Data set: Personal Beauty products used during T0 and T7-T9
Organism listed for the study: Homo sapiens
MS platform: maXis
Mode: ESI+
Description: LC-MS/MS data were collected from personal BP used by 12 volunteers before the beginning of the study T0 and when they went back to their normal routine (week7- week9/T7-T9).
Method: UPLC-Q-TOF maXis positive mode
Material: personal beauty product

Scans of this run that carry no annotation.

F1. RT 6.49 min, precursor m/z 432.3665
> 87.0431 <17>
> 114.0979 <15>
> 117.8660 <13>
> 122.9794 <14>
> 125.0272 <12>
> 132.1004 <37>
> 132.8964 <19>
> 133.1004 <14>
> 154.1207 <15>
> 283.2586 <33>
> 318.0231 <12>
> 321.1186 <17>
> 352.1808 <17>
> 391.0822 <14>
> 414.3507 <14>
> 414.4034 <13>
> 428.8741 <13>
> 432.3665 <100>

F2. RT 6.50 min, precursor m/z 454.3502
> 132.1046 <11>
> 140.0654 <10>
> 188.0850 <13>
> 202.1226 <10>
> 210.1110 <10>
> 243.1539 <11>
> 247.2413 <12>
> 263.1181 <13>
> 328.7983 <12>
> 342.8676 <12>
> 347.1511 <9>
> 349.1876 <12>
> 369.0932 <9>
> 370.7373 <9>
> 382.2243 <9>
> 392.7470 <9>
> 394.2219 <13>
> 454.3499 <100>

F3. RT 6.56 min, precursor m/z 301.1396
> 163.1083 <40>
> 173.9595 <29>
> 208.8192 <35>
> 211.0227 <39>
> 236.0029 <26>
> 236.9629 <32>
> 239.1468 <28>
> 247.2476 <34>
> 249.2522 <25>
> 254.8799 <26>
> 271.0912 <23>
> 279.7017 <22>
> 280.0209 <41>
> 285.1742 <35>
> 295.1606 <49>
> 301.1374 <100>

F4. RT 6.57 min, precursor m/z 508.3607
> 102.0634 <7>
> 121.0281 <9>
> 133.0843 <17>
> 165.0534 <92>
> 166.0535 <8>
> 166.0848 <9>
> 167.0624 <8>
> 228.1711 <8>
> 252.1201 <18>
> 283.2615 <100>
> 284.2663 <26>
> 370.3293 <20>
> 371.3343 <14>
> 388.3406 <12>
> 398.8220 <7>
> 448.9690 <7>
> 463.9875 <8>
> 508.3637 <96>

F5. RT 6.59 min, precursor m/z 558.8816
> 97.0981 <83>
> 133.0839 <100>
> 138.0282 <76>
> 155.0970 <81>
> 166.0924 <83>
> 221.1364 <68>
> 227.1242 <69>
> 243.1582 <86>
> 252.1607 <79>
> 264.2317 <73>
> 357.8593 <77>
> 406.2405 <89>
> 417.7379 <79>
> 438.1790 <74>
> 441.8237 <70>
> 542.3558 <72>
> 557.0753 <80>
> 557.3448 <85>

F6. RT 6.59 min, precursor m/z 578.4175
> 89.0578 <71>
> 102.0634 <53>
> 133.0866 <100>
> 134.1046 <51>
> 166.0924 <54>
> 178.0554 <66>
> 232.1250 <50>
> 307.1903 <65>
> 359.2182 <59>
> 379.1985 <65>
> 398.3257 <56>
> 405.1354 <54>
> 457.7903 <59>
> 461.7632 <60>
> 562.3383 <51>
> 563.3806 <54>
> 567.9055 <60>
> 568.3936 <67>

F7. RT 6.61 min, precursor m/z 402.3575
> 114.0895 <14>
> 129.0537 <16>
> 132.1014 <32>
> 140.0702 <17>
> 170.0513 <15>
> 256.8006 <13>
> 257.1543 <11>
> 297.2783 <18>
> 298.2735 <18>
> 313.2165 <10>
> 318.8712 <11>
> 321.6819 <12>
> 335.8838 <9>
> 341.2023 <6>
> 345.2352 <12>
> 385.2972 <28>
> 386.2969 <11>
> 402.3572 <100>

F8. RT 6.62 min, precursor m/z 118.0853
> 115.9701 <19>
> 118.0857 <100>

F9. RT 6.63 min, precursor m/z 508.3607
> 102.0635 <38>
> 124.0821 <36>
> 133.0873 <41>
> 144.0748 <36>
> 165.0501 <68>
> 168.1100 <34>
> 265.1603 <33>
> 283.2617 <58>
> 284.2765 <47>
> 312.8508 <35>
> 373.2146 <32>
> 374.6562 <36>
> 388.3372 <52>
> 389.2332 <34>
> 390.4814 <41>
> 395.2296 <33>
> 443.3039 <37>
> 508.3626 <100>

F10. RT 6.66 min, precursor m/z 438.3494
> 114.0873 <16>
> 115.0768 <15>
> 132.0990 <13>
> 177.1070 <15>
> 239.2329 <15>
> 261.1322 <9>
> 282.9093 <13>
> 289.1968 <12>
> 317.0418 <10>
> 331.2036 <12>
> 339.9657 <9>
> 353.2038 <10>
> 367.1631 <8>
> 385.2931 <13>
> 403.3089 <14>
> 411.1116 <13>
> 421.3118 <10>
> 438.3554 <100>

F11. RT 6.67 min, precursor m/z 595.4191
> 89.0582 <69>
> 127.1546 <45>
> 133.0592 <47>
> 133.0822 <100>
> 144.0740 <77>
> 146.1294 <46>
> 177.1102 <98>
> 254.1489 <47>
> 257.2435 <47>
> 265.1646 <45>
> 275.1355 <45>
> 276.1620 <57>
> 315.6593 <44>
> 316.7304 <45>
> 515.7948 <49>
> 586.9015 <78>
> 590.9898 <45>
> 595.4152 <56>

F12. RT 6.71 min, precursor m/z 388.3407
> 84.0433 <21>
> 130.0484 <40>
> 132.1023 <41>
> 148.0585 <100>
> 151.1169 <18>
> 183.9985 <14>
> 240.2392 <13>
> 267.0342 <14>
> 275.1583 <16>
> 275.9668 <15>
> 283.2599 <28>
> 284.2917 <18>
> 287.9234 <18>
> 291.1064 <18>
> 293.9865 <16>
> 386.2533 <21>
> 386.2846 <17>
> 388.3417 <25>

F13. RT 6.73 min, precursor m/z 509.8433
> 89.0635 <27>
> 102.0656 <36>
> 124.0837 <32>
> 133.0838 <100>
> 146.0904 <31>
> 177.1113 <63>
> 243.1514 <27>
> 252.1199 <31>
> 254.1379 <27>
> 265.1584 <34>
> 296.1829 <29>
> 299.9342 <30>
> 350.2289 <30>
> 371.2393 <33>
> 406.2690 <30>
> 414.7477 <31>
> 457.8079 <31>
> 501.3389 <32>

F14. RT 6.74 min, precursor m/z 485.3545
> 87.0450 <59>
> 99.1146 <57>
> 111.1179 <59>
> 135.1034 <56>
> 138.0330 <68>
> 173.1268 <51>
> 188.1070 <59>
> 199.1257 <100>
> 239.1562 <62>
> 284.1380 <58>
> 383.3487 <53>
> 384.2289 <61>
> 392.7527 <53>
> 395.2348 <53>
> 477.3536 <61>
> 477.8315 <51>
> 479.3096 <60>
> 479.8152 <66>

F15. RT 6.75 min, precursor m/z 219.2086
> 91.0520 <27>
> 95.0844 <75>
> 109.1026 <85>
> 123.1149 <65>
> 124.1265 <39>
> 126.9575 <32>
> 128.0080 <35>
> 131.9311 <42>
> 135.1243 <29>
> 148.0584 <41>
> 149.1344 <35>
> 163.1474 <23>
> 164.1523 <36>
> 188.0743 <31>
> 201.1827 <14>
> 219.2086 <100>

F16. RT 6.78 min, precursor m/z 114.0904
> 90.9476 <39>
> 97.0845 <41>
> 114.0931 <100>

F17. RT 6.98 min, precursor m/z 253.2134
> 125.0360 <16>
> 126.0875 <11>
> 192.9473 <17>
> 210.9562 <10>
> 212.9330 <13>
> 217.0488 <14>
> 219.2187 <11>
> 234.0279 <16>
> 234.9321 <9>
> 234.9900 <9>
> 253.2140 <100>

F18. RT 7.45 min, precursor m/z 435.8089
> 83.0828 <22>
> 89.0575 <20>
> 90.0643 <22>
> 99.1195 <21>
> 133.0827 <65>
> 146.0932 <32>
> 166.0876 <23>
> 199.1235 <21>
> 254.1421 <34>
> 308.2223 <19>
> 311.1611 <20>
> 329.1877 <100>
> 329.6801 <19>
> 413.2618 <23>
> 427.2970 <88>
> 427.3476 <20>
> 427.7965 <38>
> 428.3098 <19>

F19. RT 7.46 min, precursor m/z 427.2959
> 85.1064 <37>
> 89.0578 <100>
> 95.0830 <42>
> 111.1148 <41>
> 113.1336 <50>
> 133.0830 <43>
> 137.1257 <37>
> 155.1019 <44>
> 175.0992 <39>
> 177.1118 <90>
> 210.1224 <45>
> 211.1177 <45>
> 221.1359 <45>
> 232.1278 <45>
> 265.1630 <68>
> 318.1916 <71>
> 329.6782 <40>
> 394.7585 <39>

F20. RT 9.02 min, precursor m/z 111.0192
> 88.0047 <36>
> 98.0073 <100>
> 100.0101 <87>

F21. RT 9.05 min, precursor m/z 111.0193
> 97.0061 <100>
> 98.9622 <92>
> 100.0111 <62>

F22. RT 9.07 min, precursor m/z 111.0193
> 91.9495 <71>
> 98.0053 <18>
> 100.0156 <88>
> 101.0116 <100>

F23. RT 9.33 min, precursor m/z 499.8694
> 97.1042 <93>
> 102.0656 <73>
> 113.1276 <96>
> 146.0912 <79>
> 158.9963 <73>
> 165.1692 <69>
> 166.0826 <69>
> 168.0364 <86>
> 210.1103 <96>
> 260.8051 <83>
> 284.8137 <100>
> 311.1445 <79>
> 326.7655 <75>
> 340.7109 <95>
> 346.7815 <83>
> 351.1973 <77>
> 386.1100 <73>
> 491.3509 <99>

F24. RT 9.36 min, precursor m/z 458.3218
> 166.0874 <21>
> 177.1124 <19>
> 210.1169 <25>
> 217.0519 <13>
> 236.0427 <17>
> 244.8465 <19>
> 254.1441 <14>
> 299.8687 <16>
> 307.1696 <23>
> 310.9652 <14>
> 342.7868 <14>
> 377.2000 <13>
> 394.2063 <13>
> 433.8746 <24>
> 443.4051 <17>
> 455.3274 <12>
> 456.3321 <14>
> 458.3220 <100>

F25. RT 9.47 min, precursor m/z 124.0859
> 107.0350 <10>
> 124.0861 <100>

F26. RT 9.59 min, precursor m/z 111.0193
> 98.9583 <64>
> 99.0770 <38>
> 100.0132 <74>
> 100.9139 <26>
> 101.0198 <27>
> 106.0114 <84>
> 109.0189 <100>

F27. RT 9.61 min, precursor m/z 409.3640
> 80.9494 <14>
> 90.9761 <21>
> 117.9890 <8>
> 129.0492 <12>
> 162.9027 <14>
> 173.1502 <19>
> 175.2256 <8>
> 182.0890 <18>
> 188.9940 <15>
> 199.9184 <15>
> 208.9140 <14>
> 226.9505 <7>
> 252.8810 <9>
> 274.8981 <12>
> 295.8269 <6>
> 324.7841 <11>
> 365.2951 <12>
> 409.3615 <100>

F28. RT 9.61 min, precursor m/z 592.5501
> 86.1016 <22>
> 107.0784 <20>
> 133.0844 <61>
> 134.0885 <20>
> 144.0794 <18>
> 177.1149 <18>
> 190.8983 <21>
> 218.0282 <22>
> 226.9475 <19>
> 239.0638 <19>
> 257.9486 <18>
> 274.1405 <19>
> 352.8975 <18>
> 363.7541 <20>
> 586.3978 <22>
> 590.3813 <18>
> 590.4283 <18>
> 592.5461 <100>

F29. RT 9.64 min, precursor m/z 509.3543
> 127.1479 <78>
> 133.0821 <78>
> 190.8983 <82>
> 216.9171 <71>
> 232.0584 <77>
> 240.1563 <95>
> 252.8843 <74>
> 268.8341 <75>
> 298.1841 <77>
> 298.2680 <73>
> 349.2285 <90>
> 351.6951 <85>
> 373.2172 <100>
> 419.2415 <81>
> 426.7853 <73>
> 498.3568 <77>
> 499.3529 <75>
> 499.8600 <78>

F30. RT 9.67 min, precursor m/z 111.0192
> 91.9878 <30>
> 98.0074 <86>
> 99.9199 <39>
> 100.9659 <79>
> 106.0156 <100>
> 109.0211 <92>

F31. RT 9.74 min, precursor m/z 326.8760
> 90.9775 <95>
> 99.9575 <25>
> 158.9672 <87>
> 185.2007 <27>
> 194.8575 <27>
> 217.8815 <38>
> 234.8926 <34>
> 243.8988 <26>
> 261.8916 <100>
> 268.1305 <31>
> 279.8979 <29>
> 280.9232 <27>
> 281.8704 <47>
> 281.9071 <42>
> 284.9125 <29>
> 296.8537 <31>
> 325.2645 <62>
> 325.2896 <34>

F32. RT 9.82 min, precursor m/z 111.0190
> 97.1157 <62>
> 97.9561 <100>
> 98.0564 <76>

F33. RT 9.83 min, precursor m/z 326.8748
> 90.9746 <100>
> 144.8751 <32>
> 158.9621 <100>
> 188.9120 <24>
> 190.9037 <42>
> 223.8642 <24>
> 239.1313 <29>
> 239.8789 <24>
> 261.8836 <29>
> 261.8921 <23>
> 261.9017 <39>
> 264.8881 <23>
> 278.8244 <37>
> 279.9110 <37>
> 282.8255 <27>
> 304.9261 <23>
> 307.9852 <32>
> 325.2714 <31>

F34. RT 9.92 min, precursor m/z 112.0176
> 89.0017 <47>
> 93.9989 <57>
> 94.0471 <5>
> 97.0102 <44>
> 98.0075 <35>
> 98.9624 <21>
> 98.9940 <40>
> 99.9338 <14>
> 100.0137 <17>
> 100.9560 <30>
> 106.0136 <18>
> 109.0142 <100>
> 110.0156 <34>

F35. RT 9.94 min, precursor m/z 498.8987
> 90.9742 <19>
> 134.0126 <14>
> 140.0678 <18>
> 158.9606 <36>
> 158.9763 <14>
> 183.0964 <16>
> 226.9508 <100>
> 282.8892 <13>
> 294.9352 <13>
> 294.9625 <16>
> 306.8874 <18>
> 308.8932 <17>
> 334.8533 <25>
> 362.9268 <24>
> 364.8811 <17>
> 426.7894 <13>
> 430.9146 <20>
> 431.9014 <13>

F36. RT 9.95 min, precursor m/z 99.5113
> 74.9355 <15>
> 79.0173 <21>
> 80.0699 <10>
> 87.0005 <17>
> 88.0021 <59>
> 88.0229 <51>
> 89.0010 <24>
> 91.0143 <12>
> 96.9884 <11>
> 97.0086 <100>
> 97.0378 <11>
> 98.0062 <49>

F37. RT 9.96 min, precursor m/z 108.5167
> 87.0036 <34>
> 88.0214 <13>
> 96.0081 <18>
> 97.0119 <17>
> 98.0130 <100>
> 99.0195 <13>
> 100.0116 <16>
> 100.9257 <18>
> 101.0276 <4>
> 106.0113 <13>
> 107.0162 <32>

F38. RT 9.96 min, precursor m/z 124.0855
> 79.0132 <31>
> 81.1068 <19>
> 91.0298 <46>
> 93.9562 <30>
> 99.0234 <34>
> 100.0331 <33>
> 112.0157 <29>
> 113.0174 <30>
> 124.0857 <100>

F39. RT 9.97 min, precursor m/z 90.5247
> 77.9968 <4>
> 78.9990 <5>
> 79.0164 <33>
> 83.9932 <7>
> 84.9946 <5>
> 87.0053 <7>
> 88.0050 <16>
> 88.0221 <100>
> 88.1012 <2>
> 89.0032 <5>

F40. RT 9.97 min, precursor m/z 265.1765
> 84.9671 <59>
> 115.9635 <55>
> 124.0841 <48>
> 130.9622 <47>
> 139.9830 <49>
> 174.8994 <48>
> 202.8919 <84>
> 207.1195 <76>
> 208.1273 <50>
> 210.9186 <52>
> 229.9341 <48>
> 232.9434 <49>
> 234.9259 <56>
> 238.9131 <75>
> 243.0856 <56>
> 243.9316 <100>
> 256.1063 <68>
> 261.8907 <60>

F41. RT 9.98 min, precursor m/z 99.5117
> 74.9352 <20>
> 79.0159 <52>
> 87.0022 <37>
> 88.0033 <59>
> 88.0219 <49>
> 89.0005 <22>
> 90.0071 <10>
> 91.0083 <6>
> 91.0261 <13>
> 96.0091 <19>
> 97.0087 <100>
> 97.0278 <54>
> 97.9836 <7>
> 98.0059 <56>

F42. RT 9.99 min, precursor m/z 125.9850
> 84.9378 <37>
> 84.9583 <84>
> 85.0203 <11>
> 88.9308 <28>
> 89.9399 <18>
> 89.9587 <29>
> 90.9533 <34>
> 91.0842 <6>
> 93.9543 <82>
> 102.9752 <42>
> 106.9394 <37>
> 106.9632 <31>
> 107.9475 <100>
> 108.9565 <33>
> 114.0190 <52>
> 120.9813 <22>
> 124.1550 <12>

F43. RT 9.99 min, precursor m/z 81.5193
> 79.0165 <100>
> 79.5176 <7>
> 79.7820 <9>

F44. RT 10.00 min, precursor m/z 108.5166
> 75.0837 <3>
> 77.9976 <18>
> 81.9353 <3>
> 86.0054 <20>
> 87.0033 <100>
> 89.0099 <4>
> 89.9361 <6>
> 90.9486 <30>
> 91.9686 <5>
> 95.0134 <3>
> 96.0075 <38>
> 97.0688 <3>
> 98.0131 <15>
> 99.0097 <6>
> 99.0651 <3>
> 100.9398 <3>
> 105.0128 <5>

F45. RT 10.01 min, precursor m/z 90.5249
> 75.9960 <10>
> 79.0009 <9>
> 79.0165 <54>
> 84.0133 <5>
> 87.0029 <47>
> 88.0017 <17>
> 88.0220 <100>
> 89.0034 <12>

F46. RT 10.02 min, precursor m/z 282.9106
> 190.8730 <20>
> 191.8729 <13>
> 202.8808 <16>
> 202.9743 <12>
> 208.8828 <18>
> 213.8875 <16>
> 226.8987 <19>
> 231.8999 <43>
> 232.9223 <12>
> 236.8755 <22>
> 241.8905 <20>
> 241.9279 <12>
> 250.9183 <13>
> 259.8934 <100>
> 260.8943 <16>
> 260.9216 <15>
> 263.9023 <14>
> 267.0833 <12>
